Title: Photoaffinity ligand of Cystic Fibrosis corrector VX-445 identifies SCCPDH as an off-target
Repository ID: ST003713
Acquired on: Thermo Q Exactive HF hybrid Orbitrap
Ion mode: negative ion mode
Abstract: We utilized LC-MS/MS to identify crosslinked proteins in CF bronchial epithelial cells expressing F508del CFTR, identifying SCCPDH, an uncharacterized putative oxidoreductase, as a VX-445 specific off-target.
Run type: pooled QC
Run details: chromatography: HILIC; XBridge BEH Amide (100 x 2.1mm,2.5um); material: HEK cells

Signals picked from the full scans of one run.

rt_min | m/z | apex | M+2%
5.40 | 758.671 | 1.6e5 | -
5.40 | 552.762 | 1.2e5 | -
5.40 | 804.649 | 9.8e4 | 17
5.40 | 720.687 | 8.8e4 | -
5.40 | 1010.556 | 7.0e4 | -
5.40 | 801.154 | 5.8e4 | -
5.40 | 843.135 | 5.2e4 | -
5.40 | 885.116 | 4.9e4 | -
5.40 | 131.960 | 4.8e4 | -
5.40 | 674.710 | 4.5e4 | -
5.40 | 129.321 | 3.8e4 | -
5.40 | 717.192 | 2.5e4 | -
5.41 | 719.691 | 6.1e4 | -
5.41 | 802.153 | 5.5e4 | -
5.41 | 213.924 | 4.2e4 | -
5.41 | 1012.057 | 3.8e4 | -
5.41 | 844.632 | 1.9e5 | -
5.41 | 468.801 | 9.8e4 | -
5.41 | 384.840 | 9.3e4 | -
5.41 | 888.611 | 8.0e4 | -
5.41 | 886.115 | 6.8e4 | -
5.41 | 761.669 | 5.0e4 | -
5.41 | 846.631 | 2.7e4 | -
5.42 | 927.594 | 2.0e5 | -
5.42 | 1012.555 | 9.5e4 | -
5.42 | 928.096 | 6.1e4 | -
5.42 | 551.768 | 5.8e4 | -
5.42 | 803.152 | 5.3e4 | -
5.42 | 298.886 | 4.3e4 | -
5.42 | 927.097 | 3.7e4 | -
5.42 | 971.574 | 9.2e4 | 16
5.42 | 760.172 | 5.1e4 | -
5.42 | 718.192 | 3.4e4 | -
5.42 | 759.173 | 3.2e4 | -
5.43 | 970.076 | 4.8e4 | -
5.43 | 972.075 | 2.6e4 | -
5.43 | 845.631 | 6.8e4 | -
5.43 | 887.114 | 4.8e4 | -
5.46 | 919.607 | 2.9e4 | 28
5.47 | 877.626 | 2.6e4 | 53
5.48 | 232.005 | 1.1e5 | -
5.48 | 835.646 | 2.9e4 | 32
5.48 | 793.665 | 2.7e4 | -
5.49 | 483.889 | 2.7e4 | -
5.50 | 784.679 | 3.0e4 | 64
5.51 | 700.717 | 3.2e4 | -
5.51 | 399.928 | 2.7e4 | -
5.52 | 289.102 | 1.1e5 | -
5.52 | 616.755 | 4.0e4 | -
5.52 | 134.046 | 7.3e4 | -
5.52 | 532.793 | 6.5e4 | -
5.52 | 448.831 | 5.6e4 | -
5.52 | 333.092 | 4.2e4 | -
5.52 | 152.986 | 4.1e4 | -
5.53 | 364.870 | 7.4e4 | -
5.54 | 280.908 | 5.9e4 | -
5.54 | 216.031 | 2.8e4 | -
5.56 | 196.947 | 2.8e4 | -
5.56 | 167.020 | 9.4e4 | -
5.56 | 264.934 | 2.6e4 | -
5.58 | 179.056 | 2.0e5 | -
5.58 | 225.061 | 6.0e4 | -
5.58 | 71.014 | 3.6e4 | -
5.58 | 113.024 | 2.8e4 | -
5.58 | 269.088 | 9.1e4 | -
5.58 | 328.107 | 2.5e4 | -
5.59 | 128.035 | 6.3e4 | -
5.59 | 299.121 | 2.7e4 | -
5.59 | 310.114 | 2.6e4 | -
5.59 | 105.019 | 7.4e4 | -
5.59 | 469.283 | 2.9e4 | -
5.60 | 187.072 | 1.5e5 | -
5.60 | 187.108 | 6.3e4 | -
5.60 | 174.040 | 2.7e4 | -
5.61 | 206.103 | 1.3e5 | -
5.61 | 262.076 | 8.3e4 | -
5.61 | 555.484 | 7.6e4 | -
5.61 | 275.089 | 6.3e4 | -
5.61 | 173.056 | 6.3e4 | -
5.61 | 146.082 | 6.2e4 | -
5.61 | 198.991 | 3.7e4 | -
5.62 | 132.029 | 1.6e5 | -
5.62 | 160.024 | 9.3e4 | -
5.62 | 92.996 | 9.1e4 | -
5.62 | 173.009 | 8.7e4 | -
5.62 | 385.322 | 7.5e4 | -
5.62 | 473.245 | 5.7e4 | -
5.62 | 220.988 | 5.9e4 | -
5.62 | 133.013 | 5.4e4 | -
5.62 | 259.130 | 3.2e4 | -
5.62 | 216.163 | 2.1e5 | -
5.62 | 175.035 | 1.6e5 | -
5.62 | 203.067 | 7.8e4 | -
5.62 | 243.062 | 4.9e4 | -
5.62 | 94.981 | 3.4e4 | -
5.62 | 110.024 | 3.2e4 | -
5.62 | 129.019 | 2.7e4 | -
5.63 | 235.003 | 6.5e4 | -
5.63 | 138.970 | 6.0e4 | -
5.63 | 378.098 | 4.9e4 | -
5.63 | 217.012 | 4.9e4 | -
5.63 | 101.024 | 4.8e4 | -
5.63 | 197.149 | 4.2e4 | -
5.63 | 96.960 | 4.0e4 | -
5.63 | 147.029 | 3.7e4 | -
5.63 | 660.387 | 3.4e4 | -
5.63 | 214.153 | 2.6e4 | -
5.63 | 317.007 | 2.6e4 | -
5.63 | 285.073 | 1.9e5 | -
5.63 | 302.099 | 1.7e5 | -
5.63 | 490.224 | 1.5e5 | -
5.63 | 154.965 | 7.7e4 | -
5.63 | 240.051 | 5.7e4 | -
5.63 | 289.068 | 2.9e4 | -
5.64 | 167.015 | 3.9e4 | -
5.64 | 283.147 | 3.1e4 | -
5.64 | 176.998 | 3.0e4 | -
5.64 | 226.995 | 2.8e4 | -
5.65 | 185.006 | 1.1e5 | -
5.65 | 252.994 | 2.8e4 | -
5.65 | 233.078 | 2.5e4 | -
5.65 | 116.928 | 5.0e4 | -
5.65 | 191.019 | 4.0e4 | -
5.65 | 170.987 | 3.9e4 | -
5.65 | 267.010 | 3.0e4 | -
5.66 | 304.079 | 6.5e4 | -
5.66 | 96.970 | 6.2e4 | -
5.66 | 144.991 | 3.7e4 | -
5.66 | 194.988 | 2.6e4 | -
5.66 | 188.981 | 1.7e5 | -
5.66 | 231.931 | 1.3e5 | -
5.66 | 82.954 | 4.7e4 | -
5.66 | 325.065 | 3.1e4 | -
5.66 | 187.941 | 3.0e4 | -
5.66 | 209.004 | 2.6e4 | -
5.67 | 256.059 | 3.3e4 | -
5.67 | 130.992 | 2.9e4 | -
5.67 | 152.996 | 2.7e4 | -
5.67 | 285.001 | 2.6e4 | -
5.67 | 358.018 | 3.4e4 | -
5.67 | 341.004 | 3.1e4 | -
5.68 | 291.007 | 3.7e4 | -
5.68 | 351.009 | 3.1e4 | -
5.68 | 342.044 | 9.7e4 | -
5.68 | 134.864 | 8.7e4 | -
5.68 | 136.862 | 4.7e4 | -
5.69 | 259.001 | 4.0e4 | -
5.69 | 132.867 | 1.6e5 | -
5.69 | 134.865 | 5.2e4 | -
5.72 | 190.928 | 7.4e4 | -
5.72 | 106.040 | 6.2e4 | -
5.73 | 225.061 | 8.8e4 | -
5.73 | 146.938 | 4.9e4 | -
5.73 | 71.014 | 4.3e4 | -
5.73 | 242.052 | 3.0e4 | -
5.73 | 102.957 | 2.8e4 | -
5.73 | 215.032 | 2.1e5 | -
5.73 | 217.029 | 7.3e4 | -
5.74 | 293.049 | 3.6e4 | -
5.74 | 161.045 | 3.5e4 | -
5.76 | 269.088 | 7.2e4 | -
5.76 | 373.010 | 3.4e4 | -
5.78 | 289.102 | 3.9e4 | -
5.80 | 262.002 | 2.5e4 | -
5.81 | 174.956 | 4.0e4 | -
5.82 | 355.020 | 2.8e4 | -
5.83 | 270.052 | 3.5e4 | -
5.84 | 273.017 | 2.7e4 | -
5.86 | 323.013 | 3.3e4 | -
5.86 | 308.998 | 2.8e4 | -
5.90 | 264.028 | 3.9e4 | -
5.90 | 146.965 | 3.8e4 | -
5.91 | 360.130 | 4.3e4 | -
5.91 | 399.096 | 3.8e4 | -
5.91 | 241.010 | 3.1e4 | -
5.91 | 383.123 | 2.1e5 | -
5.91 | 265.044 | 3.7e4 | -
5.91 | 238.025 | 3.6e4 | -
5.92 | 405.104 | 2.6e4 | -
5.93 | 451.110 | 3.1e4 | -
5.93 | 172.957 | 6.4e4 | -
5.93 | 154.947 | 2.6e4 | -
5.94 | 519.098 | 2.8e4 | -
5.94 | 316.041 | 1.3e5 | -
5.94 | 129.975 | 4.3e4 | -
5.94 | 157.011 | 3.8e4 | -
5.94 | 587.085 | 2.7e4 | -
5.94 | 384.029 | 1.2e5 | -
5.95 | 452.017 | 8.2e4 | -
5.96 | 184.058 | 7.4e4 | -
5.96 | 520.004 | 6.3e4 | -
5.96 | 587.992 | 5.5e4 | -
5.97 | 655.980 | 5.0e4 | -
5.97 | 600.035 | 3.0e4 | -
5.97 | 532.047 | 2.8e4 | -
5.98 | 723.968 | 5.0e4 | -
5.98 | 668.023 | 3.2e4 | -
5.98 | 791.956 | 2.7e4 | -
5.98 | 116.071 | 1.4e5 | -
5.98 | 736.010 | 2.8e4 | -
5.99 | 730.442 | 3.0e4 | -
6.00 | 124.121 | 2.0e5 | -
6.00 | 192.109 | 1.1e5 | -
6.00 | 726.417 | 3.2e4 | -
6.00 | 934.405 | 2.7e4 | -
6.00 | 832.424 | 3.2e4 | -
6.00 | 900.412 | 2.9e4 | -
6.01 | 798.430 | 3.2e4 | -
6.01 | 764.436 | 2.9e4 | -
6.01 | 794.403 | 2.6e4 | -
6.01 | 113.988 | 2.2e5 | -
6.01 | 866.418 | 3.0e4 | -
6.07 | 861.384 | 1.0e5 | -
6.07 | 793.932 | 7.1e4 | -
6.07 | 974.162 | 4.1e4 | -
6.08 | 725.877 | 6.8e4 | -
6.08 | 895.846 | 3.1e4 | -
6.08 | 896.382 | 2.5e4 | -
6.08 | 997.827 | 3.2e4 | -
6.09 | 112.962 | 5.0e4 | -
6.09 | 1042.507 | 2.6e4 | -
6.10 | 453.926 | 1.2e5 | -
6.10 | 114.989 | 1.7e5 | -
6.10 | 962.831 | 1.4e5 | -
6.10 | 827.358 | 7.5e4 | -
6.10 | 929.339 | 5.0e4 | -
6.11 | 997.359 | 8.1e4 | -
6.11 | 181.976 | 5.6e4 | -
6.11 | 951.499 | 3.4e4 | -
6.11 | 1031.319 | 2.9e4 | -
6.11 | 1036.329 | 2.7e4 | -
6.11 | 996.824 | 1.8e5 | -
6.11 | 317.951 | 1.5e5 | -
6.11 | 895.880 | 3.7e4 | -
6.12 | 928.837 | 2.0e5 | -
6.12 | 622.892 | 1.2e5 | -
6.12 | 249.964 | 1.2e5 | -
6.12 | 793.364 | 8.0e4 | -
6.12 | 691.382 | 7.4e4 | -
6.12 | 691.415 | 6.8e4 | -
6.12 | 895.346 | 6.7e4 | -
6.12 | 454.927 | 5.1e4 | -
6.12 | 894.843 | 1.9e5 | -
6.12 | 1031.353 | 6.2e4 | -
6.12 | 861.351 | 6.0e4 | -
6.12 | 386.940 | 5.0e4 | -
6.12 | 250.964 | 4.1e4 | -
6.12 | 113.282 | 3.7e4 | -
6.12 | 963.834 | 2.9e4 | -
6.12 | 318.018 | 2.9e4 | -
6.12 | 826.856 | 2.4e5 | -
6.12 | 758.868 | 2.4e5 | -
6.12 | 521.981 | 6.0e4 | -
6.12 | 657.957 | 6.0e4 | -
6.12 | 963.332 | 5.7e4 | -
6.12 | 1019.487 | 4.2e4 | -
6.12 | 997.182 | 3.8e4 | -
6.12 | 861.886 | 3.7e4 | -
6.13 | 690.880 | 2.5e5 | -
6.13 | 827.391 | 1.1e5 | -
6.13 | 725.409 | 8.8e4 | -
6.13 | 589.969 | 6.3e4 | -
6.13 | 793.898 | 4.9e4 | -
6.13 | 657.388 | 4.8e4 | -
6.13 | 997.326 | 4.4e4 | -
6.13 | 182.977 | 2.6e4 | -
6.13 | 385.939 | 1.2e5 | -
6.13 | 963.365 | 7.2e4 | -
6.13 | 453.993 | 5.8e4 | -
6.13 | 900.354 | 4.3e4 | -
6.13 | 112.689 | 4.2e4 | -
6.13 | 1042.149 | 4.1e4 | -
6.14 | 895.378 | 1.1e5 | -
6.14 | 182.043 | 9.0e4 | -
6.14 | 1030.818 | 8.9e4 | -
6.14 | 759.370 | 7.1e4 | -
6.14 | 725.944 | 7.0e4 | -
6.14 | 259.982 | 6.4e4 | -
6.14 | 764.379 | 4.6e4 | -
6.14 | 386.006 | 4.0e4 | -
6.14 | 590.903 | 3.6e4 | -
6.14 | 1031.855 | 2.9e4 | -
6.14 | 725.376 | 7.1e4 | -
6.14 | 861.852 | 4.9e4 | -
6.15 | 793.397 | 1.1e5 | -
6.15 | 759.403 | 8.8e4 | -
6.15 | 793.865 | 7.5e4 | -
6.15 | 827.926 | 4.2e4 | -
6.15 | 866.360 | 5.3e4 | -
6.15 | 929.874 | 4.2e4 | -
6.15 | 929.907 | 5.1e4 | -
6.16 | 929.372 | 9.9e4 | -
6.16 | 997.894 | 4.5e4 | -
6.16 | 934.348 | 4.3e4 | -
6.16 | 759.905 | 3.8e4 | -
6.16 | 623.394 | 3.4e4 | -
6.16 | 1002.335 | 3.4e4 | -
6.16 | 657.421 | 3.3e4 | -
6.16 | 963.900 | 3.0e4 | -
6.16 | 827.892 | 4.7e4 | -
6.16 | 997.861 | 4.1e4 | -
6.16 | 963.868 | 3.9e4 | -
6.17 | 191.994 | 2.0e5 | -
6.17 | 114.055 | 1.3e5 | -
6.17 | 79.957 | 3.4e4 | -
6.17 | 861.920 | 6.7e4 | -
6.17 | 866.896 | 4.2e4 | -
6.17 | 968.342 | 3.8e4 | -
6.17 | 895.913 | 3.3e4 | -
6.18 | 900.889 | 3.9e4 | -
6.18 | 1036.864 | 2.6e4 | -
6.19 | 832.902 | 3.6e4 | -
6.19 | 939.859 | 2.6e4 | -
6.19 | 798.373 | 5.2e4 | -
6.19 | 803.884 | 4.9e4 | -
6.19 | 832.367 | 4.7e4 | -
6.19 | 696.391 | 3.7e4 | -
6.19 | 934.883 | 3.2e4 | -
6.19 | 798.908 | 3.2e4 | -
6.19 | 730.385 | 5.1e4 | -
6.19 | 871.871 | 4.3e4 | -
6.21 | 531.932 | 9.3e4 | -
6.21 | 599.920 | 7.2e4 | -
6.21 | 667.908 | 6.8e4 | -
6.21 | 735.896 | 6.8e4 | -
6.21 | 106.040 | 6.8e4 | -
6.22 | 152.119 | 6.6e4 | -
6.22 | 215.159 | 1.9e5 | -
6.22 | 395.957 | 1.0e5 | -
6.22 | 463.944 | 9.4e4 | -
6.22 | 623.085 | 3.1e4 | -
6.24 | 327.970 | 8.9e4 | -
6.24 | 555.097 | 3.8e4 | -
6.24 | 163.060 | 3.6e4 | -
6.25 | 179.055 | 1.9e5 | -
6.25 | 487.110 | 3.3e4 | -
6.25 | 419.122 | 3.6e4 | -
6.25 | 208.072 | 2.9e4 | -
6.26 | 182.074 | 1.8e5 | -
6.27 | 123.901 | 2.6e4 | -
6.28 | 157.011 | 2.8e4 | -
6.28 | 271.104 | 7.2e4 | -
6.29 | 254.926 | 2.6e4 | -
6.30 | 295.065 | 4.8e4 | -
6.31 | 394.891 | 4.2e4 | -
6.31 | 244.067 | 3.7e4 | -
6.32 | 217.048 | 2.0e5 | 34
6.32 | 132.867 | 1.7e5 | -
6.32 | 134.865 | 5.4e4 | -
6.33 | 136.862 | 4.8e4 | -
6.33 | 134.864 | 9.2e4 | -
6.34 | 102.957 | 3.3e4 | -
6.35 | 326.903 | 3.8e4 | -
6.48 | 119.034 | 4.8e4 | -
6.48 | 87.009 | 2.8e4 | -
6.49 | 71.014 | 4.5e4 | -
6.50 | 269.088 | 5.9e4 | -
6.50 | 143.034 | 3.1e4 | -
6.50 | 105.019 | 3.0e4 | -
6.51 | 242.052 | 6.8e4 | -
6.51 | 293.049 | 4.9e4 | -
6.51 | 161.045 | 4.6e4 | -
6.51 | 164.956 | 2.8e4 | -
6.52 | 101.024 | 3.7e4 | -
6.58 | 514.673 | 7.3e4 | -
6.64 | 211.001 | 7.1e4 | -
6.65 | 134.865 | 5.5e4 | -
6.67 | 129.975 | 4.4e4 | -
6.70 | 261.073 | 3.5e4 | -
6.70 | 134.864 | 9.3e4 | -
6.72 | 136.862 | 5.1e4 | -
6.75 | 245.043 | 3.5e4 | -
6.78 | 190.928 | 9.0e4 | -
6.79 | 132.867 | 1.8e5 | -
6.80 | 235.926 | 4.8e4 | -
6.83 | 325.065 | 4.5e4 | -
6.83 | 285.073 | 2.9e4 | -
6.84 | 303.084 | 1.2e5 | -
6.85 | 146.965 | 6.2e4 | -
6.85 | 158.978 | 2.8e4 | -
6.89 | 266.037 | 2.9e4 | -
6.89 | 250.021 | 2.6e4 | -
6.90 | 215.039 | 4.9e4 | -
6.90 | 198.049 | 2.2e5 | -
6.90 | 351.101 | 4.9e4 | -
6.90 | 229.987 | 2.6e4 | -
6.92 | 436.165 | 4.2e4 | -
6.92 | 676.323 | 3.1e4 | -
6.93 | 545.253 | 3.7e4 | -
6.96 | 654.341 | 7.9e4 | -
6.96 | 107.025 | 5.5e4 | -
6.96 | 785.412 | 4.8e4 | -
6.97 | 131.065 | 1.3e5 | -
6.97 | 261.064 | 3.5e4 | -
6.97 | 523.271 | 4.3e4 | -
6.98 | 89.044 | 1.8e5 | -
6.98 | 131.058 | 4.1e4 | -
6.98 | 208.072 | 2.7e4 | -
6.98 | 261.132 | 1.8e5 | -
6.98 | 392.201 | 8.4e4 | -
